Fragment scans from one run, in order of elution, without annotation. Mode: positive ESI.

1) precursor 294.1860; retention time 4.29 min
```
91.057[367]
92.058[595]
111.045[551]
115.114[492]
132.061[345]
153.048[367]
181.083[478]
204.102[389]
216.089[441]
225.115[470]
233.128[375]
259.165[353]
266.214[375]
294.190[999]
```

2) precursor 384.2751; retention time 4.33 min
```
99.082[612]
115.078[477]
135.080[450]
169.064[468]
177.087[459]
221.091[675]
269.119[657]
271.187[459]
276.996[441]
282.231[486]
307.187[531]
335.092[450]
361.261[450]
384.279[999]
```

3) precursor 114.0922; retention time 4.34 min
```
113.061[261]
113.825[199]
114.092[999]
```

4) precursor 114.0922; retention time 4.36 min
```
103.049[168]
114.091[999]
```

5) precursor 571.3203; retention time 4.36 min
```
99.044[573]
143.105[975]
164.986[524]
169.121[467]
174.136[434]
179.069[426]
191.075[557]
202.123[696]
231.207[442]
243.177[467]
355.162[459]
371.216[794]
569.288[450]
571.317[999]
```

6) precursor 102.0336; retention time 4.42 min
```
84.961[435]
97.030[999]
```

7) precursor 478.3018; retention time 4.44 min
```
101.061[815]
125.099[574]
149.066[712]
175.108[815]
182.995[861]
257.156[632]
296.203[999]
315.108[632]
365.137[632]
381.875[712]
395.265[941]
434.109[586]
441.238[643]
468.695[643]
```

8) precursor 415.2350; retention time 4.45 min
```
97.099[557]
127.115[557]
167.111[602]
181.045[568]
189.115[795]
227.129[999]
245.063[647]
295.065[568]
301.178[602]
379.242[693]
381.231[727]
397.222[670]
398.227[795]
413.291[624]
```

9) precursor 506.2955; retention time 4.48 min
```
137.096[376]
157.093[539]
173.133[446]
176.078[468]
199.130[425]
209.118[460]
216.931[411]
225.118[376]
227.128[999]
239.192[482]
245.132[631]
299.194[397]
329.122[581]
444.057[446]
```

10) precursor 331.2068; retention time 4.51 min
```
82.071[285]
114.090[195]
149.059[999]
159.121[250]
167.107[360]
183.073[300]
189.112[350]
194.126[245]
225.049[205]
247.127[255]
293.207[315]
297.289[240]
301.144[385]
329.201[250]
```

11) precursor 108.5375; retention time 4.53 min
```
87.004[999]
96.007[568]
98.014[370]
98.515[397]
```

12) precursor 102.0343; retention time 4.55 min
```
79.018[999]
97.029[859]
```

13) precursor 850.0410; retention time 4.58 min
```
219.057[210]
267.013[230]
297.961[182]
328.141[210]
335.001[199]
411.143[192]
421.258[199]
446.271[178]
523.835[182]
635.959[185]
642.075[210]
781.818[196]
807.992[999]
809.027[192]
```

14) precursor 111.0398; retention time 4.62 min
```
79.003[823]
87.002[918]
88.027[999]
97.029[837]
99.015[648]
100.030[783]
109.036[770]
```

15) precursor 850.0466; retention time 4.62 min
```
226.082[327]
231.129[431]
305.100[307]
445.042[353]
451.954[372]
535.189[300]
596.752[300]
647.375[346]
709.118[300]
805.891[333]
807.998[999]
808.985[470]
810.248[346]
850.045[392]
```

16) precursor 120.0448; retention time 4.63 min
```
84.960[999]
85.004[116]
88.021[462]
```

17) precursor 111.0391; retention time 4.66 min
```
74.930[357]
77.995[650]
87.004[569]
88.022[999]
93.045[544]
96.009[495]
97.027[479]
99.011[512]
100.036[349]
```

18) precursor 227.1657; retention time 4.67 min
```
123.114[407]
139.121[424]
143.955[424]
149.063[999]
173.125[177]
208.983[88]
209.973[389]
211.173[336]
225.070[521]
227.163[310]
```

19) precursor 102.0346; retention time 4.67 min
```
79.017[999]
97.033[455]
```

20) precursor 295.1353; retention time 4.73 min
```
109.101[954]
123.081[641]
127.112[686]
132.986[835]
161.090[850]
162.099[715]
165.053[700]
171.138[760]
175.127[760]
189.112[999]
211.077[656]
221.127[671]
232.018[641]
268.028[745]
```

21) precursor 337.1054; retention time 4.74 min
```
127.108[357]
196.106[349]
237.124[707]
241.130[487]
255.167[276]
278.892[317]
279.078[333]
296.994[284]
301.175[292]
303.221[406]
314.942[276]
319.215[357]
335.217[422]
337.108[999]
```

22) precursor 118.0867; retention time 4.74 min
```
80.899[48]
118.086[999]
```

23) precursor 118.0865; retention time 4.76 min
```
117.882[402]
118.031[309]
118.087[999]
118.394[335]
```

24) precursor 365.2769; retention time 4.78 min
```
179.109[567]
201.081[740]
231.093[802]
231.138[493]
252.046[716]
262.214[567]
281.040[629]
303.079[518]
322.202[666]
327.199[555]
329.259[456]
345.152[543]
346.220[999]
347.157[555]
```

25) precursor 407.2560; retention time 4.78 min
```
101.061[410]
127.115[410]
132.984[349]
139.053[486]
147.174[363]
219.098[342]
224.039[342]
242.970[335]
259.101[383]
274.958[390]
346.169[363]
363.126[383]
374.184[342]
407.252[999]
```

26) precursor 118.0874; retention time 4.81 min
```
76.107[131]
100.024[175]
118.088[999]
```

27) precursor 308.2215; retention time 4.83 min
```
112.111[386]
135.122[354]
142.084[424]
159.065[266]
217.034[310]
234.187[310]
268.294[392]
271.194[285]
273.178[259]
277.029[354]
289.184[335]
291.194[291]
293.193[285]
308.218[999]
```

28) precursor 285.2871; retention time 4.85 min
```
80.948[240]
127.121[314]
140.063[417]
154.078[234]
162.010[285]
212.918[342]
239.180[360]
240.231[719]
241.237[519]
267.026[217]
267.868[80]
269.119[360]
269.243[143]
285.288[999]
```

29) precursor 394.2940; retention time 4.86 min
```
86.068[584]
93.068[550]
183.097[505]
195.136[830]
207.053[550]
219.144[684]
223.082[786]
283.127[618]
295.246[595]
297.107[584]
332.945[505]
337.103[516]
343.673[561]
394.291[999]
```

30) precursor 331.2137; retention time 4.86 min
```
125.094[508]
143.107[458]
149.060[999]
149.083[425]
150.065[350]
159.113[491]
179.015[575]
189.110[699]
194.986[350]
202.086[575]
259.210[524]
260.113[475]
261.188[616]
313.233[441]
```

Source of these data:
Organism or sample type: Homo sapiens
Acquired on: maXis
Treatment: common beauty products applied
Time: week 6.5
Material: skin swab, Arm
Method: C18 positive ESI, maXis Q-TOF
Clinical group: healthy
Data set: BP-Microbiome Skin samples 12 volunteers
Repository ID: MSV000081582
